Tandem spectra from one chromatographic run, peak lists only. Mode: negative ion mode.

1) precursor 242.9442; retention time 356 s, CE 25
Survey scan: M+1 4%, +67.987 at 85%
174.956	100;
146.961	25

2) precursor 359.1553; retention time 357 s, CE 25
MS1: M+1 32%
359.155	100;
154.898	4;
164.927	4;
216.937	2;
112.984	2;
181.963	2;
174.957	1;
144.049	1

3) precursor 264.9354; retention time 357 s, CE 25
112.985	100;
96.959	16;
196.885	12

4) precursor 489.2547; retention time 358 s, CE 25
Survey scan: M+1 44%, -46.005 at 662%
216.944	100;
359.156	99;
284.933	80;
443.248	60;
427.221	52;
148.957	30;
214.796	24;
174.956	23;
424.185	14;
195.010	10;
301.908	10;
480.238	10

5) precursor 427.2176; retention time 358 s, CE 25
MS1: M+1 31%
427.217	100;
112.985	6;
214.028	6;
222.960	5;
214.006	5;
164.928	4;
301.950	3;
330.666	3;
122.077	3;
88.103	3;
154.898	3;
174.956	3

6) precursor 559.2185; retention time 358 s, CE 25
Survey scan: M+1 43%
559.218	100;
286.939	18;
112.985	11;
174.955	9;
521.315	8;
218.983	8

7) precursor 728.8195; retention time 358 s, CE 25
304.917	100;
112.985	58;
388.889	58;
174.956	55;
501.716	40;
102.957	40;
609.909	37;
452.968	36

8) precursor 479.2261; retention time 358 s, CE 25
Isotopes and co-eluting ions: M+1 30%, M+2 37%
274.904	100;
342.893	35;
206.916	25;
426.024	16

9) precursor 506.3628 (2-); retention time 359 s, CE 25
506.363	100;
196.038	7;
174.956	5;
242.944	5;
622.445	4;
301.634	4;
460.331	4;
336.163	4;
82.344	4;
108.574	3

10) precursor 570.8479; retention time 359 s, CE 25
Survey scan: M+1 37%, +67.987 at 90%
304.915	100;
174.956	39;
434.876	31;
311.895	11;
177.805	10;
160.051	10

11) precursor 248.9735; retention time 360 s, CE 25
112.985	100;
248.974	78;
180.912	11;
180.923	6

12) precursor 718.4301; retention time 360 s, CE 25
112.985	100;
242.944	50;
174.956	34;
310.933	28;
446.848	20;
393.773	14;
170.094	13;
170.128	13;
411.325	13;
164.126	13;
646.198	12;
146.960	12

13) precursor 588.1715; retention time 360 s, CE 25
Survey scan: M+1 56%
112.985	100;
543.176	71;
248.962	51;
588.175	48;
499.184	47;
316.889	37;
180.974	36;
572.764	34;
217.964	34;
174.957	33;
248.903	31;
424.329	27;
208.212	24;
306.090	24

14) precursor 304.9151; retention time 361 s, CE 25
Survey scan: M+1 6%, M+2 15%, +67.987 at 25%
174.956	100;
146.961	18

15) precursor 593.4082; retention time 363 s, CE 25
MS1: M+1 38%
321.907	100;
493.137	77;
309.117	72;
110.064	71;
133.165	64;
533.635	61

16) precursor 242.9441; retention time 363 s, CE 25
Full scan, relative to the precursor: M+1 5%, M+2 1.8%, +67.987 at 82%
174.956	100;
146.961	28

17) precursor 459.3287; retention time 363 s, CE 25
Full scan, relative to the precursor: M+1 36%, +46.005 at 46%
459.329	100;
102.956	4;
254.922	3;
174.956	3;
322.911	3;
230.755	2;
341.286	2

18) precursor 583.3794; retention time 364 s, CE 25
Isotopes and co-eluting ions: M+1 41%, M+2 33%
174.956	100;
242.944	87;
215.979	31;
470.872	29;
326.925	26

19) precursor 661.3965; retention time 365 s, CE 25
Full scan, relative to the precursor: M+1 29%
112.985	100;
301.946	16;
115.025	13;
357.713	13

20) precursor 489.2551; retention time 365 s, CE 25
216.945	100;
284.932	96;
359.157	36;
148.957	35;
427.219	23;
174.956	22;
443.251	19;
235.080	10;
88.091	9;
104.128	9

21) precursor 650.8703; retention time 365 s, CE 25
365.344	100;
242.943	69;
590.425	65;
174.956	65;
310.932	21;
591.425	21;
366.350	15;
446.848	15;
224.070	14;
236.800	12;
479.895	11;
378.923	10;
437.237	10;
461.423	10;
78.108	9

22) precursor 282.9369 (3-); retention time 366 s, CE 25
146.961	100;
214.950	40;
152.978	22;
239.035	15;
174.956	13;
472.317	11;
112.147	8;
95.466	8

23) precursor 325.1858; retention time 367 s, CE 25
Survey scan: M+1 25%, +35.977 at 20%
325.184	100;
189.008	34;
174.956	12;
214.231	7;
126.905	6;
188.950	6;
210.950	5;
146.961	5;
104.953	4;
279.857	4;
84.043	4;
168.062	3

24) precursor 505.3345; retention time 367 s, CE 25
459.328	100;
164.927	40;
232.916	29;
174.956	28;
216.945	21;
409.919	18;
242.944	15;
208.902	13

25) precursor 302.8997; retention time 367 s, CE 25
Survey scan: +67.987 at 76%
166.924	100;
174.956	16;
239.472	8;
88.727	7;
220.098	7;
124.216	6;
86.689	6

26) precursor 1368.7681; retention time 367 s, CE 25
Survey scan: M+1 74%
290.090	100;
1219.840	43;
87.008	42;
687.772	42;
166.934	41;
1124.394	40;
217.956	39;
344.213	38;
304.721	37;
108.031	36;
328.316	33

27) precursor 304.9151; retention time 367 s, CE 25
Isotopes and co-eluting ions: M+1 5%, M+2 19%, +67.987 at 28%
174.956	100;
146.961	17

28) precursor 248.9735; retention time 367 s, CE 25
112.985	100;
248.974	79;
180.912	11;
180.924	6

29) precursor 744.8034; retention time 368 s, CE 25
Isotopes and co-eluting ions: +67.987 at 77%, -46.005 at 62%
112.985	100;
552.464	30;
174.955	26;
129.910	24;
142.093	24;
215.754	22

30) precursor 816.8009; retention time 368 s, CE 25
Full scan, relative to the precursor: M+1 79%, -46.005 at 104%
112.985	100;
756.532	99;
408.872	85;
476.864	83;
138.862	73;
535.012	72;
451.719	70;
138.952	67

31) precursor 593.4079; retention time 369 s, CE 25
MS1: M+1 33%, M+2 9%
112.985	100;
105.238	81;
127.058	80;
90.994	75;
141.792	74;
152.263	73

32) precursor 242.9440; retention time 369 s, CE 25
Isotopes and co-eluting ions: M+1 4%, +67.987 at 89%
174.956	100;
146.961	27

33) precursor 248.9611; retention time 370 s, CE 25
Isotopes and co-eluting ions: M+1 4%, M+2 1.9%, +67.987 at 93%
112.985	100;
180.912	10;
180.923	5

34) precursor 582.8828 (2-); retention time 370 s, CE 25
242.944	100;
174.956	65;
310.932	32;
378.920	13;
378.862	12;
446.848	9;
310.872	7

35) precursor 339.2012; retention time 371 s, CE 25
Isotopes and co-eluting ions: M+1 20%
339.201	100;
288.902	5;
158.928	3;
292.915	3;
114.938	3;
202.965	3;
134.976	2;
203.937	2

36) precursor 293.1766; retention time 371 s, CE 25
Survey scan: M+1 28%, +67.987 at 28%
236.106	100;
221.155	65;
293.179	60;
224.939	41;
157.012	23;
89.024	23;
220.147	17;
213.997	16;
196.944	10;
156.999	8;
250.921	8;
178.948	8;
174.956	7;
264.938	6;
236.132	6;
158.978	5;
178.978	5

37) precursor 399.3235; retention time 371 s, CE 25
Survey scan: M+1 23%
262.939	100;
112.985	21;
218.948	14;
194.924	14;
132.979	13;
210.969	10;
147.003	9

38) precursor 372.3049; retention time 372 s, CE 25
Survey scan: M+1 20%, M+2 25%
174.956	100;
304.915	51;
235.928	12

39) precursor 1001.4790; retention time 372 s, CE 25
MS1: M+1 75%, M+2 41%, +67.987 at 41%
327.233	100;
865.501	88;
112.985	46;
283.244	41;
859.346	25;
120.014	19;
93.972	19

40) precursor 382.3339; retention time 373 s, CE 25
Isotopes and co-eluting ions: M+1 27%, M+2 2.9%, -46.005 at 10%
178.949	100;
214.640	66;
214.621	66;
304.284	58;
76.190	49;
87.144	44

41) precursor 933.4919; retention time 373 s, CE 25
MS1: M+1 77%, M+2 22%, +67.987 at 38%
327.235	100;
865.504	75;
283.244	33;
112.984	10;
152.995	8;
658.057	8;
170.109	8;
236.221	7;
334.126	7

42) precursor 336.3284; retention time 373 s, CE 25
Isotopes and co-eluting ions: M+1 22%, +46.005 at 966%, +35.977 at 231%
336.329	100;
200.967	12;
132.979	8;
261.891	4;
156.929	4;
206.973	3;
214.057	3;
112.939	2;
268.954	2;
301.949	2;
289.072	1

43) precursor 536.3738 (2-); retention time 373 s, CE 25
339.328	100;
536.373	65;
112.985	27;
248.961	17;
400.848	8;
250.985	7;
476.396	7;
125.550	7;
839.916	6;
454.606	6;
242.232	6;
349.942	6;
147.509	6;
121.527	5;
124.191	5

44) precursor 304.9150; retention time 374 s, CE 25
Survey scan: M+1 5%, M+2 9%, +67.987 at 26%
174.956	100;
146.961	18

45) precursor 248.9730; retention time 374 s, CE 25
112.985	100;
248.974	39;
180.912	10;
180.924	5

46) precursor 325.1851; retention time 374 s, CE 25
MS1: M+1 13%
325.185	100;
189.008	12;
174.956	5;
214.139	4;
146.961	3;
256.913	2;
144.903	2;
144.943	2;
188.990	2;
108.923	2;
301.946	2;
145.941	1;
296.870	1;
188.932	1

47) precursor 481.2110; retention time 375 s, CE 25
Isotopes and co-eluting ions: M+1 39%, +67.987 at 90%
413.224	100;
174.956	34;
146.961	5

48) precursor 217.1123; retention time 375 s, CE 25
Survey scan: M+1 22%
175.065	100;
148.957	41;
146.961	24;
217.112	23;
133.017	18;
120.961	11;
87.008	8;
127.869	5;
173.049	4

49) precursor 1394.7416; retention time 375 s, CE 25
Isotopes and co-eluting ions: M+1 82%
214.857	100;
290.090	77;
1357.726	47;
197.030	40;
1064.941	38

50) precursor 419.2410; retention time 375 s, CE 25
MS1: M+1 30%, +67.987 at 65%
351.253	100;
419.241	67;
112.985	65;
283.265	59;
174.956	15;
304.916	6;
351.013	6;
350.842	5;
146.961	5;
288.938	5

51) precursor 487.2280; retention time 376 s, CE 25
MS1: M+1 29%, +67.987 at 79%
351.253	100;
112.985	94;
283.265	46;
419.183	8;
304.915	5;
351.204	5;
213.928	5;
180.973	5;
180.912	5

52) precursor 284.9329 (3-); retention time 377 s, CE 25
148.957	100;
213.995	20;
216.945	20;
216.967	11;
301.944	7;
241.050	7;
158.148	7;
726.590	6;
85.744	6;
221.038	6;
82.667	6;
87.916	6;
135.701	6;
77.881	6;
79.194	6;
95.118	6;
93.528	5

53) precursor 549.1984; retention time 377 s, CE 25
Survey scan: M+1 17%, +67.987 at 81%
413.223	100;
174.956	56;
242.944	6;
481.211	5;
213.980	5

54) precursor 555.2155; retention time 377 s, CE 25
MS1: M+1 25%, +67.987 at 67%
112.985	100;
351.253	69;
487.171	17;
283.265	12;
180.973	10;
248.903	6;
419.243	5

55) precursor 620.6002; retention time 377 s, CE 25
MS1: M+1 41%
283.265	100;
348.908	22;
416.897	15;
280.923	12

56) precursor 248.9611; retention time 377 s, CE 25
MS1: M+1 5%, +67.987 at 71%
112.985	100;
180.912	9

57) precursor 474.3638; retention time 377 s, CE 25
474.364	100;
385.206	12;
429.196	11;
103.920	6;
341.215	5;
390.210	2;
416.186	1;
87.924	1;
338.882	1;
103.051	1;
170.037	1;
134.959	1

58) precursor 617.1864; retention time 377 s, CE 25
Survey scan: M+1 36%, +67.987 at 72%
413.224	100;
174.956	72;
242.943	18;
481.213	9

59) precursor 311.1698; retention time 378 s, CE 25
174.956	100;
311.170	21;
146.961	10

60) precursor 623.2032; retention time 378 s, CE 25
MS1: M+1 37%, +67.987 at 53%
112.985	100;
351.253	63;
283.265	18;
487.172	16;
180.974	13;
248.902	13;
301.907	11;
419.243	11;
235.004	10;
506.397	9;
555.155	9;
248.963	9;
128.002	9

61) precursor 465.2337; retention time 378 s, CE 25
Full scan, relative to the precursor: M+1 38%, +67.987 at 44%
397.246	100;
158.978	31;
180.913	16;
369.252	16;
174.956	15;
403.197	8;
217.963	8;
192.930	5

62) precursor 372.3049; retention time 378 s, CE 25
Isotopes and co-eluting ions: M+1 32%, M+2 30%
174.956	100;
304.916	56;
235.928	8;
103.919	7;
192.030	6;
243.270	5;
105.867	5

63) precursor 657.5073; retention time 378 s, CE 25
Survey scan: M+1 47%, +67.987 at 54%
351.253	100;
283.265	74;
589.520	41;
657.516	23

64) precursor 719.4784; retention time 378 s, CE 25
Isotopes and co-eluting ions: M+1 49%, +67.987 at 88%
651.491	100;
413.223	90;
213.638	5

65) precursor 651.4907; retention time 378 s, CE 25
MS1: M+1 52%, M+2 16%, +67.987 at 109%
651.491	100;
215.860	2;
283.268	1;
621.485	1;
159.130	1;
252.239	1;
185.859	1;
93.962	1

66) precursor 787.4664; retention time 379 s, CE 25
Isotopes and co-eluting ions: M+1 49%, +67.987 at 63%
413.224	100;
651.492	66;
174.956	12;
481.209	5

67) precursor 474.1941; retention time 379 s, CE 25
385.205	100;
429.196	89;
474.201	71;
103.919	55;
341.216	50;
301.904	16;
418.711	12

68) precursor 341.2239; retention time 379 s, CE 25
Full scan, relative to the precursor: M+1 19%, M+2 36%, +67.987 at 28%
341.225	100;
283.266	23;
95.672	2;
275.661	2;
88.643	2;
174.443	2

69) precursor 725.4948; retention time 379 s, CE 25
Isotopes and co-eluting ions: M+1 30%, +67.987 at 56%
351.253	100;
283.265	49;
589.520	22;
112.985	22;
419.181	4;
283.298	4

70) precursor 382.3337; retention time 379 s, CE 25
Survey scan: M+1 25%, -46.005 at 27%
213.835	100;
301.950	54;
382.339	32;
116.928	31;
87.923	28;
353.274	26

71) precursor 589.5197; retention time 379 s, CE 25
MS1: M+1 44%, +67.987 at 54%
283.265	100;
589.520	54

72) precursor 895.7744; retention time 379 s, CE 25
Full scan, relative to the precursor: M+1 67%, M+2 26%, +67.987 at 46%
589.520	100;
283.265	67;
895.770	12;
215.200	6

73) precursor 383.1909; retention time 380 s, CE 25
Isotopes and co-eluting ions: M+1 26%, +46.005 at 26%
383.191	100;
116.928	25;
115.920	7;
99.925	7;
178.948	6;
215.066	5;
371.189	3;
283.263	3

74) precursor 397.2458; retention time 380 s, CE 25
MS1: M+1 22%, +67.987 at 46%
397.246	100;
369.252	39;
174.957	9;
192.929	6;
265.870	5;
341.251	5;
240.207	5;
90.933	4

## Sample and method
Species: Homo sapiens
Mass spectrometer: ABI Sciex 6600 TripleTOF
Preparation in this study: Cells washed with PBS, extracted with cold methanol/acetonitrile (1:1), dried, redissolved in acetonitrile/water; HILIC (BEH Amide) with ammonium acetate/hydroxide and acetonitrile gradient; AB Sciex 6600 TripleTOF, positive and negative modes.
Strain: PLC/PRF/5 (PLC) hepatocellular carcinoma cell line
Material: Cultured cells
Genotype: circLARP2 knockout
This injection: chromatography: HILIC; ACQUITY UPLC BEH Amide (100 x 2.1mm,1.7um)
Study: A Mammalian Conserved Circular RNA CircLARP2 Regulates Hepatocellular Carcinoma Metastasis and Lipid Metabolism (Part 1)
